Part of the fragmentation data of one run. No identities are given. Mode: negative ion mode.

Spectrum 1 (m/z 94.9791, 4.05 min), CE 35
m/z 76.9686(100)  94.9791(54).

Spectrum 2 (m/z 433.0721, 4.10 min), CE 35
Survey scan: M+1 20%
m/z 59.0124(36)  71.0124(22)  72.9919(4)  89.0229(100)  115.0025(3)  117.0179(50)  135.0289(5).

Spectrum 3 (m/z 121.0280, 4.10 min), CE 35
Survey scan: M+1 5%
m/z 79.9563(8)  93.0334(17)  98.0571(6)  106.0552(6)  121.0282(100).

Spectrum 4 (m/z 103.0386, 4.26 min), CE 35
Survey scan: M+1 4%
m/z 57.0332(4)  59.0124(36)  60.0077(5)  73.0280(100)  103.0386(28).

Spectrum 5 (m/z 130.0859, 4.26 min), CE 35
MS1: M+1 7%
m/z 58.0283(1)  88.0389(4)  130.0859(100).

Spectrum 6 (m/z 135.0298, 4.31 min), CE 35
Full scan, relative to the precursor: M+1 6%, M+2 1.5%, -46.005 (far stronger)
m/z 69.0331(2)  71.0125(1)  85.0281(3)  87.0437(19)  92.0239(45)  109.9405(2)  135.0298(100).

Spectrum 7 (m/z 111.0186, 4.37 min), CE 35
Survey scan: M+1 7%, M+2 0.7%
m/z 58.9632(7)  66.4041(8)  68.9942(100)  78.5596(8)  80.5242(8)  94.0294(9).

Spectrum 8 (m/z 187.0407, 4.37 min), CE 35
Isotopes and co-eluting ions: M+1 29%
m/z 71.0124(3)  114.0231(2)  115.0194(48)  116.0229(3)  187.0405(100).

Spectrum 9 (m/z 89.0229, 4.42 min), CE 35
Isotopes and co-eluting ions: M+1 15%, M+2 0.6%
m/z 71.0123(3)  87.0075(2)  89.0230(100).

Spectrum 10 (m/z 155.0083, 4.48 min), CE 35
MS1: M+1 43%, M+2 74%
m/z 111.0186(100)  112.0220(18).

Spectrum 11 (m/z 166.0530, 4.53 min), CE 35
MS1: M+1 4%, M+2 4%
m/z 68.9943(5)  79.9559(38)  80.9637(3)  106.9795(1)  166.0530(100).

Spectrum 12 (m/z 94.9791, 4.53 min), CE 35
m/z 76.9686(100)  94.9791(49).

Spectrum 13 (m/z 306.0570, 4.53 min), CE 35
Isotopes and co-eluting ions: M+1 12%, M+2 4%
m/z 61.9869(100).

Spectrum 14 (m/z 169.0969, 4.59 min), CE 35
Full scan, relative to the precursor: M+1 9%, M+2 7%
m/z 71.0123(7)  79.9558(3)  91.8704(3)  94.9792(9)  125.0957(8)  130.0857(7)  169.0969(100).

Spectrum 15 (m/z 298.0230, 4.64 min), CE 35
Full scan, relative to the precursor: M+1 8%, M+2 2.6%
m/z 61.9869(8)  80.9638(14)  106.9793(11)  124.0060(56)  149.9856(6)  152.0010(59)  166.0165(11)  179.9958(79)  182.0112(10)  194.0117(25)  206.0135(6)  236.0233(7)  254.0335(51)  298.0228(100).

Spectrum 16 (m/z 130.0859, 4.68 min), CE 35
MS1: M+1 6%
m/z 84.0807(1)  130.0859(100).

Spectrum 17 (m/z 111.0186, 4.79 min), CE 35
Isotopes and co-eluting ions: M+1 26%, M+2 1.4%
m/z 67.0287(2)  83.0125(9)  103.1308(1)  111.0186(100).

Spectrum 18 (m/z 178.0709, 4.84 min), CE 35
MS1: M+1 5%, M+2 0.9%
m/z 60.9917(100)  116.0703(7).

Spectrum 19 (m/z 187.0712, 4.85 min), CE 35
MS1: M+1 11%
m/z 58.0284(36)  101.0705(11)  115.0194(4)  125.0351(3)  125.0706(100)  127.0498(86)  128.0341(15)  143.0702(3)  143.0812(5)  145.0604(85)  148.0429(7)  169.0608(15)  187.0713(31).

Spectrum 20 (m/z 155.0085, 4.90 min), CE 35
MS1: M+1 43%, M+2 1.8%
m/z 111.0186(100)  112.0220(22).

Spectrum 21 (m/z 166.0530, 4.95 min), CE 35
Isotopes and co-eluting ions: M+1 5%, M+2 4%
m/z 68.9943(6)  79.9559(35)  80.9636(3)  166.0530(100).

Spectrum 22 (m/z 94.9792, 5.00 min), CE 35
m/z 76.9685(100)  94.9791(49).

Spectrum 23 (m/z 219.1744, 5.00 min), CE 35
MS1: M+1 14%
m/z 131.0450(1)  219.1746(100).

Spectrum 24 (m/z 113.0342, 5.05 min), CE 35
m/z 56.8926(8)  68.9943(100)  85.0282(14)  93.1109(9)  113.0341(18).

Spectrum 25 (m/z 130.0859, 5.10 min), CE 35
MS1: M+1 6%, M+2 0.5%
m/z 68.0209(1)  86.0595(1)  87.0436(1)  130.0859(100).

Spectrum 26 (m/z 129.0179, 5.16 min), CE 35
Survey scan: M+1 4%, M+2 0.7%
m/z 55.0176(4)  57.0332(47)  58.9924(46)  67.0175(100)  68.9943(39)  71.0125(5)  83.0123(4)  85.0280(19)  129.0176(13).

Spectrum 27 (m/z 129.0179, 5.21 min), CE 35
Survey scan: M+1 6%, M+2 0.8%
m/z 69.8539(30)  77.4363(33)  87.0439(100).

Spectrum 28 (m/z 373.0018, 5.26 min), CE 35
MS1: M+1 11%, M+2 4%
m/z 62.9627(21)  80.9731(5)  129.0179(9)  198.9539(11)  199.0365(100).

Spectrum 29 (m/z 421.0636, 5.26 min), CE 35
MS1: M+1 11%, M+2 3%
m/z 62.9627(17)  199.0366(100).

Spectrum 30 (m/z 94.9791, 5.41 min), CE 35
m/z 76.9685(100)  94.9791(49).

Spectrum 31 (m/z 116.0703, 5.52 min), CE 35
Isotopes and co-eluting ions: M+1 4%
m/z 59.0124(3)  60.9916(2)  71.0123(1)  72.9682(1)  72.9914(1)  73.0282(1)  116.0703(100).

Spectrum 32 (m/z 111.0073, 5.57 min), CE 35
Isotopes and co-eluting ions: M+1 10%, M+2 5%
m/z 68.9943(100)  72.9913(12)  91.0689(10)  96.0983(10)  104.0701(10).

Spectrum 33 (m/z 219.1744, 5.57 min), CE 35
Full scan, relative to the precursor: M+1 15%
m/z 84.0439(1)  144.0444(1)  219.1746(100).

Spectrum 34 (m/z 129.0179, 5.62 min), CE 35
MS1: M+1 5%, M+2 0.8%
m/z 57.0332(40)  58.9925(16)  67.0175(100)  68.9942(15)  71.0124(3)  83.0125(4)  85.0282(15)  129.0180(6).

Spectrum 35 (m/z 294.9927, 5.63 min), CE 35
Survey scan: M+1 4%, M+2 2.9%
m/z 83.0126(17)  94.9792(4)  111.0074(100)  120.9756(54)  129.0180(25)  138.9861(97)  144.9948(21)  154.0182(4)  155.0143(93)  170.9920(5)  188.9854(46)  189.0012(7)  214.9814(5)  232.9921(49).

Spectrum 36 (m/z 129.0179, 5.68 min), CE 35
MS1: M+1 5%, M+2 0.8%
m/z 57.0331(3)  69.0214(4)  70.0284(12)  87.0437(12)  88.0390(100)  102.0183(12)  104.9758(4)  126.0043(4).

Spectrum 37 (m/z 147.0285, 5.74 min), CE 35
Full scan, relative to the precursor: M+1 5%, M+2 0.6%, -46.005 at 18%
m/z 59.0124(20)  66.0082(4)  71.0125(5)  72.9916(4)  85.0282(12)  101.0232(4)  104.9578(3)  107.0348(7)  108.0186(7)  110.9035(3)  126.0295(14)  131.0335(26)  133.0141(100)  133.0528(4).

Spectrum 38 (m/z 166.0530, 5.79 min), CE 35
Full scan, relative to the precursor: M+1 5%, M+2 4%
m/z 68.9943(5)  79.9559(36)  80.9636(3)  166.0530(100).

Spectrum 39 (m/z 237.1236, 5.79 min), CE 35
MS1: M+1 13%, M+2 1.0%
m/z 61.9869(8)  79.9561(1)  80.9636(1)  97.9942(1)  114.0547(3)  150.1237(1)  166.0531(33)  171.1362(2)  193.1335(12)  230.0888(1)  237.1237(100).

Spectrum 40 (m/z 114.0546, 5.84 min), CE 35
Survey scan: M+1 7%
m/z 66.0334(1)  71.0124(1)  86.0230(1)  112.0394(1)  114.0546(100).

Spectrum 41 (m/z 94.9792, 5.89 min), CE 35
m/z 76.9685(100)  94.9791(46).

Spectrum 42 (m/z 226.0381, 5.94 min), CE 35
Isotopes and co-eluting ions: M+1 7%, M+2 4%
m/z 79.9558(9)  80.9637(12)  124.0060(6)  136.0059(4)  166.0166(100)  196.0275(6)  226.0381(4).

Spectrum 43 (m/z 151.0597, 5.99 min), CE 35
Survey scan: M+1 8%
m/z 71.0125(46)  72.0157(95)  78.9578(54)  80.0494(38)  90.0266(90)  102.0264(100)  122.0362(44)  147.8399(52).

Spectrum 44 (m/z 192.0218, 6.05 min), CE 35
m/z 68.9844(30)  71.0123(100)  73.0281(74)  75.0073(35)  85.0281(94)  86.0313(41)  87.0072(64)  88.0103(34)  89.0230(76)  112.0105(59)  113.0137(67)  113.0228(37)  129.0179(58)  131.0221(64).

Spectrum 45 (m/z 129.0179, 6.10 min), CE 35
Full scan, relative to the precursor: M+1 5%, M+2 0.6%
m/z 55.0174(4)  57.0332(39)  58.9924(52)  67.0175(100)  68.9943(42)  71.0123(4)  73.0284(4)  83.0125(8)  85.0281(24)  111.0073(6)  129.0178(9).

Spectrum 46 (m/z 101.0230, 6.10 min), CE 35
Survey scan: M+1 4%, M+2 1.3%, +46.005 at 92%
m/z 56.9944(100)  57.0331(4)  60.9917(60)  71.0124(5)  73.0280(3)  99.0411(6)  101.0226(3).

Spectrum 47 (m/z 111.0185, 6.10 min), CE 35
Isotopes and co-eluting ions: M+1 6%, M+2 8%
m/z 55.0174(8)  67.0173(4)  68.0125(3)  69.9905(3)  71.0123(5)  77.0179(3)  83.0123(93)  111.0186(100).

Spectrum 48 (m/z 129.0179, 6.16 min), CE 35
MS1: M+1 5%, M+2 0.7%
m/z 56.9210(4)  59.0126(8)  70.0285(18)  72.9916(24)  75.0077(4)  85.0278(5)  86.0234(7)  87.0438(13)  88.0389(100)  114.0183(53).

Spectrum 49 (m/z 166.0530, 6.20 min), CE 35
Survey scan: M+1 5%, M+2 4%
m/z 68.9943(7)  79.9559(35)  80.9637(3)  96.0189(2)  124.0137(13)  166.0530(100).

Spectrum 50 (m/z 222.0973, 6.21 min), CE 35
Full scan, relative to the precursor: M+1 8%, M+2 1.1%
m/z 57.0332(8)  59.0125(10)  59.9839(10)  60.9917(100)  71.0125(12)  73.0281(39)  83.0123(5)  87.0073(7)  101.0230(35)  130.0496(11).

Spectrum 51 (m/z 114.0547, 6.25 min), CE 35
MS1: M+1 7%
m/z 66.0334(1)  71.0126(3)  86.0231(1)  114.0547(100).

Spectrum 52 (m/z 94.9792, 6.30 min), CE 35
m/z 76.9686(100)  94.9792(46).

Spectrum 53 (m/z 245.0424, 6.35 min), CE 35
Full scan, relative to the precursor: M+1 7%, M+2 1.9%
m/z 60.9917(3)  78.9576(35)  152.9945(100)  171.0051(48)  245.0424(49).

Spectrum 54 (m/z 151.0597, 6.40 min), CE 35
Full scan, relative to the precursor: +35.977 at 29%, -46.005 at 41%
m/z 60.3197(25)  78.1692(34)  78.9575(100)  82.9179(35)  108.7790(31)  122.0357(40)  123.6691(33)  129.6639(36).

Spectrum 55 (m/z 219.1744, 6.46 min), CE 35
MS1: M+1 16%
m/z 60.9918(2)  219.1746(100).

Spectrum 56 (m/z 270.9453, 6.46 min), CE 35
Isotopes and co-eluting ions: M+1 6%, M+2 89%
m/z 78.9174(100)  135.0285(10).

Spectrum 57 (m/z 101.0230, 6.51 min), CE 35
m/z 56.9944(100)  60.9917(62)  99.0413(8)  101.0229(4).

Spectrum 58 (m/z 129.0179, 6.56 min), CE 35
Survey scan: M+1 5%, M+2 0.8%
m/z 57.0332(43)  58.9925(52)  67.0175(100)  68.9943(43)  71.0125(4)  74.0233(5)  83.0123(9)  85.0281(60)  129.0179(15).

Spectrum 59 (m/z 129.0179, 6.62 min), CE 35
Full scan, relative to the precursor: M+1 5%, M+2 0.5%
m/z 67.0173(23)  74.0232(97)  76.9750(19)  87.0436(100)  87.0550(95)  88.0393(28)  95.9811(23).

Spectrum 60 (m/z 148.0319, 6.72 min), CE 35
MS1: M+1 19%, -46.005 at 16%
m/z 59.0125(100)  71.0126(63)  78.9342(32)  82.0326(33).

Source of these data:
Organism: Mus musculus
Mass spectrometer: Thermo Q Exactive Orbitrap
Study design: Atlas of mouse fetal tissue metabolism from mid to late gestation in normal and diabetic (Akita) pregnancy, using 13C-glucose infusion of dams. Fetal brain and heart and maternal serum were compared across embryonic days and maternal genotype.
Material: fetal brain
Time: embryonic day 15
Treatment: 13C-glucose infusion of dam for 3 hours
Health: normal pregnancy (euglycemic)
Genotype: wild type dam
Study: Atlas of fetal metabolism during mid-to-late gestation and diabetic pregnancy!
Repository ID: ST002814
